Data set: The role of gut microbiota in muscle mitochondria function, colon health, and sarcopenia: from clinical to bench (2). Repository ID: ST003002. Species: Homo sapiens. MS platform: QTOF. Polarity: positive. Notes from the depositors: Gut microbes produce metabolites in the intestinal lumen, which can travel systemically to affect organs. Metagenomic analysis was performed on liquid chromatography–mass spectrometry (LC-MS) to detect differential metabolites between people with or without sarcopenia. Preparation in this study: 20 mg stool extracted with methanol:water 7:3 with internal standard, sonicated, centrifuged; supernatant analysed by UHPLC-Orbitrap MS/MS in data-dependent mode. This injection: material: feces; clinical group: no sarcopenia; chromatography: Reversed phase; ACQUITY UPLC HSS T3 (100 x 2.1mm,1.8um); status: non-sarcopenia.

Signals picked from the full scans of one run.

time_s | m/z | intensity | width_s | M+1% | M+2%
395 | 621.3 | 2.8e2 | 4 | - | -
395 | 367.2 | 2.8e2 | 5 | - | -
395 | 343.3 | 2.0e3 | 3 | - | -
395 | 544.3 | 4.3e2 | 3 | - | -
395 | 158.0 | 3.3e2 | 12 | - | -
396 | 318.3 | 1.3e3 | 2 | - | -
396 | 241.2 | 4.7e2 | 3 | - | -
396 | 175.1 | 4.6e2 | 5 | - | -
397 | 293.2 | 8.2e2 | 11 | - | -
397 | 275.3 | 6.9e2 | 5 | - | -
397 | 448.2 | 6.6e2 | 4 | - | -
397 | 307.2 | 4.0e2 | 29 | - | -
397 | 365.2 | 4.0e2 | 7 | - | -
397 | 360.2 | 3.2e2 | 5 | - | -
397 | 211.2 | 7.4e2 | 7 | - | -
397 | 193.2 | 7.4e2 | 7 | - | -
397 | 335.2 | 6.0e2 | 28 | - | -
397 | 353.2 | 5.1e2 | 15 | - | -
397 | 595.2 | 3.4e2 | 3 | - | -
397 | 313.2 | 3.3e2 | 2 | - | -
398 | 422.1 | 8.8e2 | 3 | - | -
398 | 109.1 | 5.7e2 | 8 | - | -
398 | 241.1 | 3.2e2 | 3 | - | -
398 | 95.1 | 6.5e2 | 10 | - | -
398 | 175.1 | 5.3e2 | 2 | - | -
398 | 266.2 | 3.2e2 | 5 | - | -
399 | 318.3 | 1.4e3 | 4 | 21 | -
399 | 263.0 | 5.7e2 | 31 | - | -
399 | 81.1 | 5.1e2 | 7 | - | -
399 | 272.3 | 1.1e3 | 4 | - | -
399 | 209.2 | 2.3e2 | 4 | - | -
400 | 254.2 | 6.6e2 | 5 | - | -
400 | 253.2 | 3.0e2 | 6 | - | -
400 | 153.1 | 1.6e3 | 3 | - | -
400 | 337.1 | 7.6e2 | 3 | - | -
400 | 355.2 | 6.0e2 | 3 | - | -
400 | 135.1 | 5.5e2 | 4 | - | -
401 | 403.3 | 3.8e2 | 2 | - | -
401 | 339.0 | 4.8e2 | 31 | - | -
402 | 158.2 | 5.8e2 | 3 | - | -
402 | 545.3 | 2.5e2 | 3 | - | -
402 | 295.2 | 1.0e3 | 26 | - | -
402 | 300.2 | 7.4e2 | 3 | - | -
402 | 364.2 | 3.6e2 | 5 | - | -
403 | 275.3 | 4.6e2 | 3 | - | -
403 | 255.2 | 3.6e2 | 4 | - | -
403 | 107.1 | 2.6e2 | 3 | - | -
403 | 349.2 | 4.7e2 | 20 | - | -
404 | 293.2 | 9.2e2 | 13 | - | -
404 | 365.2 | 2.5e2 | 4 | - | -
404 | 333.2 | 7.9e2 | 24 | - | -
404 | 263.2 | 5.2e2 | 30 | - | -
404 | 321.2 | 3.5e2 | 2 | - | -
404 | 587.3 | 2.8e2 | 5 | - | -
405 | 613.2 | 1.3e3 | 3 | - | -
405 | 256.3 | 3.8e2 | 3 | - | -
405 | 267.2 | 3.3e2 | 16 | - | -
405 | 573.2 | 1.7e3 | 3 | 29 | -
405 | 480.2 | 7.2e2 | 3 | - | -
405 | 621.3 | 6.4e2 | 3 | - | -
405 | 275.3 | 4.7e2 | 3 | - | -
405 | 481.2 | 3.8e2 | 2 | - | -
406 | 328.2 | 8.1e2 | 26 | - | -
406 | 241.1 | 4.2e2 | 6 | - | -
406 | 130.2 | 3.7e2 | 6 | - | -
407 | 283.2 | 3.6e2 | 15 | - | -
407 | 529.9 | 2.9e2 | 12 | - | -
407 | 579.2 | 1.9e3 | 3 | 29 | -
407 | 235.1 | 1.1e3 | 4 | - | -
407 | 318.3 | 1.0e3 | 5 | - | -
407 | 207.1 | 4.4e2 | 5 | - | -
407 | 375.2 | 3.4e2 | 2 | - | -
407 | 472.2 | 9.6e2 | 3 | - | -
407 | 406.2 | 4.8e2 | 3 | - | -
407 | 275.3 | 4.8e2 | 5 | - | -
408 | 89.1 | 3.7e2 | 5 | - | -
408 | 306.2 | 3.2e2 | 2 | - | -
408 | 105.0 | 5.6e2 | 30 | - | -
408 | 416.2 | 5.3e2 | 2 | - | -
409 | 351.2 | 6.1e2 | 23 | - | -
409 | 269.2 | 2.4e2 | 3 | - | -
409 | 346.3 | 7.4e2 | 19 | - | -
409 | 335.2 | 5.6e2 | 2 | - | -
410 | 253.2 | 3.7e2 | 7 | - | -
410 | 241.2 | 3.6e2 | 3 | - | -
410 | 185.1 | 2.1e3 | 31 | - | -
410 | 207.1 | 1.4e3 | 3 | - | -
410 | 272.3 | 4.1e2 | 2 | - | -
410 | 364.3 | 3.5e2 | 4 | - | -
411 | 291.2 | 8.8e2 | 2 | - | -
411 | 353.2 | 5.2e2 | 2 | - | -
412 | 371.3 | 6.6e2 | 3 | - | -
412 | 699.3 | 3.2e2 | 3 | - | -
412 | 428.3 | 4.6e2 | 4 | - | -
413 | 799.6 | 2.0e3 | 3 | 45 | -
413 | 924.5 | 1.6e3 | 3 | 40 | -
413 | 837.5 | 1.3e3 | 3 | 43 | -
413 | 682.6 | 2.5e2 | 2 | - | -
413 | 897.5 | 1.4e3 | 3 | 50 | -
413 | 447.2 | 1.1e3 | 3 | - | -
413 | 815.6 | 1.0e3 | 4 | 47 | -
413 | 431.3 | 7.3e2 | 4 | - | -
413 | 445.2 | 6.7e2 | 3 | - | -
413 | 391.3 | 5.7e2 | 4 | - | -
415 | 319.2 | 1.6e3 | 3 | - | -
416 | 655.3 | 1.4e3 | 3 | 37 | -
416 | 311.2 | 4.1e2 | 6 | - | -
416 | 81.1 | 2.9e2 | 4 | - | -
416 | 529.9 | 2.5e2 | 4 | - | -
416 | 531.3 | 5.5e2 | 2 | - | -
416 | 105.0 | 4.8e2 | 7 | - | -
416 | 607.3 | 3.4e2 | 5 | - | -
417 | 185.1 | 1.6e3 | 7 | - | -
417 | 257.0 | 1.1e3 | 8 | - | -
417 | 595.3 | 7.7e2 | 3 | - | -
417 | 579.3 | 5.1e2 | 3 | - | -
417 | 159.0 | 3.4e2 | 7 | - | -
417 | 468.2 | 6.8e2 | 3 | - | -
417 | 298.3 | 6.3e2 | 3 | - | -
417 | 228.2 | 4.1e2 | 5 | - | -
417 | 339.0 | 3.8e2 | 5 | - | -
417 | 223.2 | 3.6e2 | 4 | - | -
417 | 265.2 | 3.0e2 | 5 | - | -
417 | 241.1 | 2.2e2 | 4 | - | -
418 | 124.0 | 5.6e2 | 7 | - | -
418 | 163.1 | 4.6e2 | 6 | - | -
418 | 253.2 | 4.3e2 | 5 | - | -
418 | 714.3 | 3.8e2 | 2 | - | -
418 | 333.2 | 6.8e2 | 7 | - | -
418 | 309.2 | 3.9e2 | 5 | - | -
419 | 557.2 | 8.9e2 | 2 | - | -
419 | 335.2 | 4.9e2 | 5 | - | -
419 | 269.2 | 2.9e2 | 4 | - | -
419 | 286.3 | 9.3e2 | 2 | - | -
419 | 473.3 | 5.9e2 | 2 | - | -
419 | 143.0 | 5.8e2 | 6 | - | -
419 | 416.2 | 3.7e2 | 2 | - | -
421 | 303.2 | 1.1e3 | 3 | - | -
421 | 579.3 | 5.3e2 | 3 | - | -
422 | 631.3 | 7.9e2 | 4 | - | -
422 | 1066.5 | 4.6e2 | 6 | - | -
423 | 307.2 | 9.0e2 | 6 | - | -
423 | 915.4 | 7.9e2 | 4 | - | -
423 | 236.1 | 1.2e3 | 6 | - | -
423 | 430.2 | 6.6e2 | 5 | - | -
424 | 206.1 | 4.2e2 | 4 | - | -
424 | 871.5 | 1.2e3 | 4 | 55 | -
424 | 178.1 | 8.5e2 | 6 | - | -
424 | 362.2 | 8.4e2 | 6 | - | -
424 | 672.8 | 5.0e2 | 2 | - | -
424 | 673.3 | 4.0e2 | 2 | - | -
424 | 190.1 | 3.8e2 | 5 | - | -
424 | 927.4 | 3.0e2 | 2 | - | -
424 | 589.3 | 2.9e2 | 4 | - | -
425 | 353.2 | 1.0e3 | 6 | - | -
425 | 300.1 | 3.6e2 | 3 | - | -
425 | 180.1 | 9.6e2 | 6 | - | -
425 | 357.3 | 9.4e2 | 4 | - | -
425 | 733.5 | 7.7e2 | 3 | - | -
425 | 916.4 | 5.9e2 | 4 | - | -
426 | 358.3 | 6.4e2 | 3 | - | -
426 | 721.5 | 3.8e2 | 2 | - | -
426 | 494.3 | 4.0e2 | 6 | - | -
427 | 617.3 | 8.3e2 | 8 | - | -
428 | 1050.5 | 5.7e2 | 7 | 76 | -
428 | 607.3 | 4.2e2 | 8 | - | -
428 | 311.2 | 3.1e2 | 2 | - | -
429 | 613.3 | 1.8e3 | 6 | 28 | -
429 | 303.2 | 1.6e3 | 5 | 21 | -
429 | 631.3 | 1.3e3 | 5 | 37 | -
429 | 468.2 | 7.5e2 | 6 | - | -
429 | 180.1 | 6.7e2 | 5 | - | -
429 | 579.3 | 5.5e2 | 6 | - | -
432 | 229.2 | 3.1e2 | 2 | - | -
433 | 269.2 | 2.2e3 | 3 | - | -
433 | 391.3 | 1.4e3 | 4 | 31 | -
433 | 81.1 | 3.4e2 | 13 | - | -
433 | 95.1 | 3.0e2 | 8 | - | -
434 | 413.3 | 9.9e2 | 3 | - | -
434 | 318.3 | 3.8e2 | 2 | - | -
434 | 621.3 | 2.0e3 | 3 | 31 | -
434 | 645.3 | 5.1e2 | 2 | - | -
434 | 298.3 | 4.9e2 | 8 | - | -
436 | 251.2 | 3.3e2 | 7 | - | -
436 | 307.2 | 3.3e2 | 13 | - | -
436 | 300.3 | 1.7e3 | 4 | - | -
436 | 157.0 | 7.9e2 | 61 | - | -
436 | 333.2 | 6.4e2 | 23 | - | -
437 | 369.3 | 1.8e3 | 1 | - | -
437 | 293.2 | 7.7e2 | 19 | - | -
437 | 258.3 | 4.5e2 | 3 | - | -
437 | 323.2 | 3.0e2 | 6 | - | -
437 | 305.2 | 3.9e2 | 3 | - | -
438 | 335.2 | 7.2e2 | 15 | - | -
438 | 453.2 | 6.1e2 | 5 | - | -
438 | 253.2 | 5.0e2 | 21 | - | -
438 | 475.3 | 1.9e3 | 3 | 27 | -
438 | 390.4 | 9.1e2 | 4 | - | -
438 | 351.2 | 6.0e2 | 20 | - | -
439 | 321.2 | 1.8e3 | 5 | 21 | -
439 | 101.9 | 1.2e3 | 21 | - | -
439 | 257.0 | 1.5e3 | 19 | - | -
439 | 437.2 | 1.4e3 | 13 | - | -
439 | 263.0 | 5.3e2 | 16 | - | -
439 | 309.2 | 4.9e2 | 23 | - | -
439 | 339.0 | 4.9e2 | 18 | - | -
440 | 228.1 | 5.6e2 | 18 | - | -
440 | 621.3 | 1.1e3 | 3 | 36 | -
440 | 432.2 | 1.0e3 | 2 | - | -
440 | 119.1 | 8.8e2 | 3 | - | -
440 | 513.3 | 4.7e2 | 4 | - | -
440 | 702.5 | 3.5e2 | 2 | - | -
440 | 237.2 | 2.7e2 | 5 | - | -
440 | 349.2 | 2.7e2 | 13 | - | -
441 | 315.3 | 8.5e2 | 3 | - | -
441 | 291.2 | 6.5e2 | 16 | - | -
441 | 337.2 | 8.2e2 | 3 | - | -
441 | 297.2 | 5.8e2 | 6 | - | -
442 | 537.2 | 9.7e2 | 3 | - | -
442 | 279.2 | 4.1e2 | 2 | - | -
443 | 130.2 | 3.8e2 | 16 | - | -
443 | 574.2 | 3.8e2 | 2 | - | -
444 | 163.1 | 4.5e2 | 24 | - | -
444 | 241.0 | 3.6e2 | 10 | - | -
444 | 597.2 | 1.3e3 | 3 | 34 | -
444 | 529.9 | 3.8e2 | 16 | - | -
445 | 308.1 | 7.1e2 | 3 | - | -
445 | 201.1 | 4.8e2 | 2 | - | -
445 | 205.1 | 1.1e3 | 17 | - | -
445 | 547.2 | 4.1e2 | 2 | - | -
445 | 329.0 | 2.8e2 | 3 | - | -
446 | 585.3 | 1.5e3 | 3 | - | -
446 | 586.3 | 1.0e3 | 3 | - | -
446 | 311.2 | 5.5e2 | 20 | - | -
446 | 569.2 | 4.5e2 | 2 | - | -
446 | 108.0 | 3.0e2 | 11 | - | -
446 | 587.3 | 1.2e3 | 4 | 33 | -
446 | 328.2 | 5.2e2 | 25 | - | -
447 | 295.2 | 7.2e2 | 22 | - | -
447 | 251.2 | 5.4e2 | 15 | - | -
447 | 472.2 | 4.0e2 | 3 | - | -
447 | 95.1 | 3.1e2 | 5 | - | -
447 | 228.2 | 3.0e2 | 4 | - | -
447 | 450.2 | 9.2e2 | 3 | - | -
447 | 475.3 | 4.8e2 | 3 | - | -
447 | 81.0 | 3.2e2 | 3 | - | -
448 | 589.2 | 1.4e3 | 3 | 28 | -
448 | 357.3 | 1.2e3 | 4 | 26 | -
449 | 581.2 | 9.9e2 | 4 | 55 | -
449 | 448.2 | 4.0e2 | 2 | - | -
449 | 583.3 | 6.6e2 | 4 | - | -
450 | 373.3 | 1.5e3 | 3 | 27 | -
450 | 888.5 | 9.6e2 | 2 | 55 | -
450 | 408.3 | 9.3e2 | 2 | - | -
450 | 429.2 | 4.9e2 | 2 | - | -
450 | 355.3 | 3.8e2 | 2 | - | -
450 | 413.3 | 7.3e2 | 2 | - | -
450 | 567.2 | 4.0e2 | 2 | - | -
451 | 519.3 | 3.8e2 | 5 | - | -
451 | 473.3 | 3.3e2 | 3 | - | -
452 | 760.4 | 2.1e3 | 3 | 42 | -
452 | 738.4 | 1.9e3 | 3 | 46 | -
454 | 789.5 | 5.3e2 | 2 | - | -
454 | 768.5 | 1.7e3 | 3 | 48 | -
454 | 421.3 | 1.2e3 | 4 | - | -
454 | 474.2 | 9.3e2 | 3 | - | -
454 | 407.3 | 4.4e2 | 3 | - | -
454 | 94.0 | 3.8e2 | 72 | - | -
455 | 371.3 | 4.3e2 | 3 | - | -
456 | 529.9 | 3.6e2 | 8 | - | -
456 | 108.0 | 3.1e2 | 7 | - | -
457 | 515.2 | 8.4e2 | 2 | - | -
457 | 621.3 | 5.1e2 | 2 | - | -
457 | 335.2 | 4.4e2 | 2 | - | -
457 | 286.1 | 1.1e3 | 3 | - | -
457 | 351.2 | 3.5e2 | 6 | - | -
458 | 436.2 | 1.9e3 | 6 | - | -
458 | 690.6 | 6.7e2 | 4 | - | -
458 | 426.3 | 7.8e2 | 4 | - | -
458 | 309.2 | 6.1e2 | 3 | - | -
458 | 498.2 | 5.7e2 | 3 | - | -
459 | 429.2 | 1.3e3 | 3 | 29 | -
459 | 581.2 | 1.2e3 | 4 | 43 | -
459 | 819.5 | 1.2e3 | 3 | 48 | -
459 | 408.3 | 1.0e3 | 3 | - | -
459 | 130.2 | 3.5e2 | 10 | - | -
460 | 437.2 | 5.8e2 | 2 | - | -
460 | 360.1 | 5.6e2 | 3 | - | -
460 | 502.2 | 2.6e2 | 2 | - | -
460 | 448.2 | 8.9e2 | 3 | - | -
460 | 760.4 | 8.3e2 | 3 | - | -
461 | 738.4 | 7.7e2 | 3 | - | -
461 | 297.2 | 4.6e2 | 2 | - | -
461 | 311.2 | 3.3e2 | 5 | - | -
462 | 714.5 | 2.2e3 | 4 | 35 | 18
462 | 480.2 | 7.1e2 | 3 | - | -
463 | 460.3 | 1.5e3 | 5 | 27 | -
463 | 846.4 | 1.1e3 | 3 | 62 | -
463 | 397.2 | 4.4e2 | 3 | - | -
463 | 474.3 | 3.3e2 | 3 | - | -
463 | 91.1 | 1.3e3 | 4 | - | -
463 | 107.1 | 7.2e2 | 4 | - | -
463 | 295.1 | 6.5e2 | 4 | - | -
463 | 77.0 | 3.5e2 | 2 | - | -
463 | 104.1 | 3.5e2 | 2 | - | -
464 | 751.4 | 5.3e2 | 2 | - | -
464 | 103.1 | 3.0e2 | 2 | - | -
464 | 473.3 | 8.4e2 | 5 | - | -
464 | 446.3 | 7.9e2 | 4 | - | -
465 | 159.0 | 4.1e2 | 11 | - | -
466 | 372.3 | 3.7e2 | 5 | - | -
466 | 291.2 | 7.7e2 | 18 | - | -
467 | 140.0 | 1.9e3 | 70 | - | -
467 | 269.2 | 8.5e2 | 16 | - | -
467 | 251.2 | 5.7e2 | 38 | - | -
467 | 371.3 | 4.4e2 | 2 | - | -
467 | 100.0 | 3.2e2 | 5 | - | -
467 | 406.3 | 1.5e3 | 3 | - | -
467 | 436.2 | 1.2e3 | 5 | 29 | -
467 | 466.4 | 9.6e2 | 4 | - | -
467 | 799.5 | 9.4e2 | 2 | - | -
467 | 411.2 | 9.1e2 | 3 | - | -
467 | 389.3 | 5.8e2 | 2 | - | -
467 | 458.2 | 5.4e2 | 6 | - | -
467 | 346.3 | 4.0e2 | 40 | - | -
467 | 519.3 | 2.5e2 | 3 | - | -
468 | 573.2 | 9.0e2 | 3 | - | -
468 | 295.2 | 6.3e2 | 28 | - | -
468 | 471.3 | 3.7e2 | 3 | - | -
468 | 346.3 | 2.6e2 | 4 | - | -
469 | 595.2 | 1.1e3 | 3 | 42 | -
469 | 581.2 | 7.5e2 | 3 | - | -
469 | 583.3 | 6.6e2 | 4 | - | -
469 | 582.2 | 5.2e2 | 3 | - | -
469 | 477.3 | 4.9e2 | 3 | - | -
469 | 311.2 | 4.4e2 | 32 | - | -
469 | 309.2 | 4.2e2 | 29 | - | -
469 | 599.2 | 4.0e2 | 2 | - | -
470 | 337.2 | 9.5e2 | 10 | - | -
470 | 143.0 | 6.2e2 | 69 | - | -
471 | 282.3 | 3.9e2 | 11 | - | -
471 | 480.2 | 1.0e3 | 4 | - | -
471 | 481.2 | 6.5e2 | 3 | - | -
471 | 418.2 | 4.9e2 | 2 | - | -
472 | 212.2 | 8.7e2 | 4 | - | -
472 | 91.1 | 4.9e2 | 11 | - | -
473 | 553.2 | 4.7e2 | 2 | - | -
473 | 401.3 | 3.4e2 | 2 | - | -
473 | 595.2 | 9.6e2 | 3 | 42 | -
473 | 573.2 | 5.3e2 | 2 | - | -
474 | 263.0 | 6.4e2 | 26 | - | -
474 | 517.4 | 4.9e2 | 3 | - | -
475 | 432.2 | 1.2e3 | 3 | - | -
475 | 328.2 | 4.2e2 | 40 | - | -
475 | 203.0 | 3.1e2 | 2 | - | -
475 | 454.1 | 4.1e2 | 2 | - | -
475 | 432.2 | 3.9e2 | 7 | - | -
476 | 209.2 | 1.2e3 | 4 | - | -
476 | 108.0 | 4.6e2 | 21 | - | -
476 | 159.0 | 3.6e2 | 2 | - | -
476 | 83.0 | 2.9e2 | 4 | - | -
476 | 418.2 | 5.4e2 | 3 | - | -
477 | 453.2 | 7.8e2 | 4 | - | -
477 | 105.0 | 7.3e2 | 25 | - | -
477 | 335.2 | 5.3e2 | 21 | - | -
477 | 547.3 | 3.9e2 | 2 | - | -
477 | 470.1 | 1.1e3 | 3 | - | -
477 | 119.1 | 1.1e3 | 3 | - | -
477 | 349.2 | 4.6e2 | 17 | - | -
477 | 159.0 | 3.5e2 | 5 | - | -
478 | 515.2 | 1.6e3 | 3 | 26 | -
478 | 448.2 | 9.4e2 | 5 | - | -
478 | 124.0 | 7.2e2 | 46 | - | -
478 | 360.1 | 6.5e2 | 5 | - | -
478 | 556.3 | 3.2e2 | 2 | - | -
478 | 553.2 | 4.0e2 | 3 | - | -
478 | 531.2 | 3.8e2 | 2 | - | -
479 | 442.4 | 8.9e2 | 5 | 31 | -
479 | 163.1 | 4.6e2 | 39 | - | -
479 | 81.0 | 2.5e2 | 3 | - | -
479 | 462.3 | 7.9e2 | 6 | - | -
479 | 377.1 | 4.6e2 | 2 | - | -
480 | 281.2 | 1.0e3 | 32 | - | -
481 | 543.3 | 3.8e2 | 4 | - | -
481 | 351.2 | 5.4e2 | 23 | - | -
481 | 130.2 | 3.9e2 | 18 | - | -
482 | 180.1 | 3.2e2 | 2 | - | -
482 | 760.4 | 1.4e3 | 4 | 48 | -
482 | 738.4 | 1.3e3 | 4 | 51 | -
482 | 187.1 | 2.3e2 | 6 | - | -
483 | 185.1 | 2.1e3 | 27 | - | -
483 | 386.3 | 1.9e3 | 5 | 21 | -
483 | 181.0 | 1.4e3 | 37 | - | -
483 | 241.0 | 3.7e2 | 2 | - | -
483 | 228.1 | 5.2e2 | 44 | - | -
483 | 89.1 | 2.7e2 | 2 | - | -
484 | 321.2 | 6.2e2 | 31 | - | -
484 | 83.0 | 3.1e2 | 3 | - | -
484 | 81.0 | 3.0e2 | 5 | - | -
484 | 398.3 | 8.2e2 | 8 | - | -
